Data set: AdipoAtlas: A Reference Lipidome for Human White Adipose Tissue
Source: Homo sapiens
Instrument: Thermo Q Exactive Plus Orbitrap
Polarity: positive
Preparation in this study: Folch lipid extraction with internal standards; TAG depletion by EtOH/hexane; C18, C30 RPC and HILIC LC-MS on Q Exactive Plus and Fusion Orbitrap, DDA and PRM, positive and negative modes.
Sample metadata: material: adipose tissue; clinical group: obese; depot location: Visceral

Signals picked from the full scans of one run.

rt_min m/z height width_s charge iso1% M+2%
15.32 102.092 3.3e6 7 - - -
15.32 752.519 1.3e6 23 - - -
15.36 218.129 4.0e6 10 - - -
15.38 141.000 4.1e6 8 - - -
15.40 214.095 1.1e6 11 - - -
15.40 214.084 1.1e6 16 - - -
15.41 159.011 1.5e6 4 - - -
15.42 806.569 6.2e6 22 - - -
15.42 778.535 2.5e6 15 1 37 -
15.42 846.522 1.1e6 13 1 41 -
15.42 691.565 9.1e5 14 - - -
15.42 184.073 8.7e5 9 - - -
15.43 808.575 8.5e5 21 - - -
15.45 159.011 1.4e6 3 - - -
15.45 223.096 9.2e5 3 - - -
15.45 828.551 9.2e5 20 - - -
15.47 508.405 2.0e6 10 1 15 -
15.47 467.409 1.8e6 11 1 35 -
15.47 523.376 1.4e6 11 1 32 11
15.48 149.023 1.9e6 8 - - -
15.49 159.011 1.6e6 2 - - -
15.49 223.096 1.0e6 9 - - -
15.50 507.402 5.7e6 11 - - -
15.50 807.572 3.0e6 20 - - -
15.50 711.540 2.5e6 13 1 43 -
15.51 502.446 1.5e6 11 1 30 -
15.51 141.000 4.3e6 4 - - -
15.53 114.092 1.4e6 17 - - -
15.55 226.951 1.8e6 10 - - -
15.57 118.065 2.1e6 42 - - -
15.58 141.000 4.0e6 7 - - -
15.58 159.011 1.8e6 5 - - -
15.58 149.023 1.8e6 5 - - -
15.59 528.462 4.0e6 12 1 33 7
15.59 493.425 3.0e6 11 1 34 6
15.59 549.392 2.6e6 12 1 35 -
15.59 692.522 6.9e5 13 - - -
15.61 214.085 1.2e6 7 - - -
15.62 214.095 1.1e6 7 - - -
15.64 802.535 2.1e6 10 1 48 -
15.64 870.522 6.7e5 11 - - -
15.65 102.092 3.3e6 9 - - -
15.65 159.011 1.7e6 8 - - -
15.66 223.096 9.4e5 6 - - -
15.67 403.357 1.1e6 10 - - -
15.67 494.493 8.6e5 9 - - -
15.68 158.154 7.0e5 7 - - -
15.70 214.084 1.3e6 10 - - -
15.70 660.516 8.4e5 11 1 33 -
15.70 103.956 1.2e6 25 - - -
15.70 125.986 8.2e5 14 - - -
15.71 719.541 8.7e5 17 - - -
15.72 804.551 1.6e6 23 1 44 -
15.73 102.092 2.3e6 2 - - -
15.73 226.951 1.8e6 5 - - -
15.73 114.092 1.4e6 6 - - -
15.74 1199.773 8.2e5 8 1 84 47
15.75 159.011 1.6e6 3 - - -
15.75 1195.821 1.5e6 9 1 46 15
15.75 1215.747 6.0e5 8 - - -
15.77 114.092 1.3e6 5 - - -
15.77 614.382 6.5e5 9 2 61 -
15.77 718.538 2.1e6 18 - - -
15.77 1194.818 1.8e6 10 - - -
15.77 165.091 6.8e5 2 - - -
15.78 102.092 2.9e6 8 - - -
15.78 214.085 1.4e6 12 - - -
15.80 141.000 4.1e6 4 - - -
15.83 160.023 6.1e5 5 - - -
15.83 575.407 2.9e6 15 - - -
15.83 452.362 2.5e6 12 - - -
15.83 431.383 2.4e6 18 - - -
15.83 165.091 2.4e6 3 - - -
15.83 226.951 1.8e6 6 - - -
15.83 768.553 1.3e6 12 1 53 -
15.83 719.569 8.1e5 15 1 44 -
15.84 149.023 2.0e6 9 - - -
15.84 223.096 1.1e6 124 - - -
15.85 445.367 2.6e6 9 1 32 6
15.85 537.451 6.0e5 10 1 40 -
15.86 232.119 8.0e5 92 - - -
15.86 453.366 7.1e5 12 1 19 -
15.86 468.336 6.0e5 13 1 34 -
15.87 519.441 4.9e6 11 1 36 -
15.87 212.074 2.1e6 580 - - -
15.87 114.092 1.3e6 6 - - -
15.88 118.065 2.0e6 3 - - -
15.88 561.440 9.1e5 15 - - -
15.89 576.411 1.0e6 15 - - -
15.90 165.091 2.8e6 4 1 13 -
15.91 556.485 1.1e6 11 - - -
15.92 257.211 9.6e5 9 - - -
15.93 165.091 3.0e6 5 1 12 -
15.94 102.092 2.8e6 7 - - -
15.94 103.956 1.2e6 3 - - -
15.95 159.030 1.0e6 39 1 8 -
15.97 159.011 1.7e6 14 - - -
15.99 141.000 4.1e6 10 - - -
15.99 214.085 1.3e6 14 - - -
15.99 214.095 1.1e6 17 - - -
16.00 532.470 4.7e6 9 1 34 6
16.00 177.055 2.0e6 47 - - -
16.00 160.023 6.7e5 19 - - -
16.01 149.023 2.0e6 13 - - -
16.01 114.092 1.4e6 22 - - -
16.01 766.534 6.1e5 13 - - -
16.02 118.065 2.1e6 7 - - -
16.02 585.449 3.1e6 9 1 42 9
16.02 165.091 2.5e6 5 - - -
16.04 492.477 3.5e6 8 1 30 7
16.04 103.956 1.3e6 36 - - -
16.04 569.541 9.1e5 6 - - -
16.04 761.593 6.3e5 8 1 19 -
16.05 102.092 3.1e6 4 - - -
16.05 164.013 1.0e6 88 - - -
16.07 759.587 5.3e6 7 1 47 -
16.07 764.542 3.4e6 5 1 44 8
16.07 339.289 2.7e6 6 1 26 -
16.07 184.073 2.5e6 4 - - -
16.07 742.561 2.2e6 7 1 43 -
16.07 758.560 2.1e6 23 - - -
16.07 809.588 2.1e6 8 1 27 -
16.07 368.388 1.3e6 10 - - -
16.07 186.044 7.7e5 90 - - -
16.07 691.575 7.6e5 8 1 45 9
16.08 102.092 3.5e6 7 - - -
16.08 545.456 2.7e6 8 1 37 6
16.08 784.575 1.6e6 37 - - -
16.08 741.561 1.3e6 11 - - -
16.08 551.503 1.1e6 5 1 34 -
16.08 125.986 9.9e5 18 - - -
16.08 797.529 8.8e5 7 1 40 -
16.08 716.567 8.5e5 7 1 49 -
16.08 563.467 7.4e5 8 1 32 -
16.08 739.526 5.9e5 7 1 72 -
16.09 184.073 5.3e6 3 - - -
16.09 236.071 1.0e6 9 - - -
16.11 125.000 1.2e6 4 - - -
16.11 703.604 1.0e6 5 1 44 -
16.11 864.631 8.7e5 11 - - -
16.12 214.084 1.3e6 11 - - -
16.12 371.264 1.2e6 10 2 50 -
16.15 862.624 5.8e6 11 1 52 -
16.15 558.485 5.3e6 10 1 41 7
16.15 832.584 5.1e6 15 1 57 17
16.15 770.569 2.4e6 12 1 50 -
16.15 125.000 2.2e6 2 - - -
16.15 738.549 7.9e5 9 - - -
16.15 518.493 5.3e6 11 1 34 8
16.16 828.550 1.8e6 15 - - -
16.16 722.547 1.4e6 9 2 104 -
16.17 118.065 2.3e6 9 - - -
16.17 214.095 1.1e6 10 - - -
16.19 726.057 2.9e6 12 1 18 -
16.19 175.891 1.0e6 7 - - -
16.19 858.600 7.8e5 10 - - -
16.21 141.000 4.3e6 4 - - -
16.21 149.023 1.9e6 21 - - -
16.21 808.577 5.1e6 17 - - -
16.21 1076.839 1.1e6 9 2 110 -
16.22 742.534 1.1e6 13 - - -
16.22 829.553 9.5e5 16 - - -
16.22 445.367 8.5e5 13 - - -
16.22 703.533 8.2e5 13 - - -
16.22 704.552 6.5e5 10 - - -
16.23 101.079 6.7e5 146 - - -
16.23 636.496 6.0e5 17 1 41 -
16.24 1429.127 1.1e6 10 - - -
16.24 214.095 1.0e6 12 - - -
16.25 177.055 1.9e6 3 - - -
16.26 214.085 1.3e6 9 - - -
16.27 118.065 2.0e6 5 - - -
16.28 790.573 3.3e6 13 1 46 -
16.29 1441.213 1.2e6 7 1 74 40
16.29 1428.123 1.2e6 9 - - -
16.29 171.149 8.2e5 83 - - -
16.29 185.077 6.5e5 9 - - -
16.30 760.628 5.9e6 9 1 47 13
16.30 793.543 2.5e6 10 1 50 -
16.30 741.530 2.4e6 15 - - -
16.30 125.000 1.8e6 9 - - -
16.30 114.092 1.4e6 4 - - -
16.30 1409.104 1.3e6 6 1 78 40
16.30 361.273 9.0e5 9 1 23 -
16.31 104.107 5.9e5 17 - - -
16.32 177.055 2.0e6 5 - - -
16.32 737.639 1.9e6 11 - - -
16.33 212.074 2.0e6 46 - - -
16.33 544.303 1.3e6 12 - - -
16.33 786.540 8.7e5 8 - - -
16.33 743.092 6.3e5 5 2 70 -
16.34 728.519 3.8e6 9 - - -
16.35 214.084 1.3e6 11 - - -
16.36 118.065 2.1e6 8 - - -
16.36 729.523 1.6e6 9 1 18 -
16.36 727.038 6.7e5 5 2 76 -
16.37 141.000 4.0e6 10 - - -
16.38 177.055 1.8e6 11 - - -
16.39 114.092 1.3e6 17 - - -
16.40 740.046 1.1e6 7 1 44 -
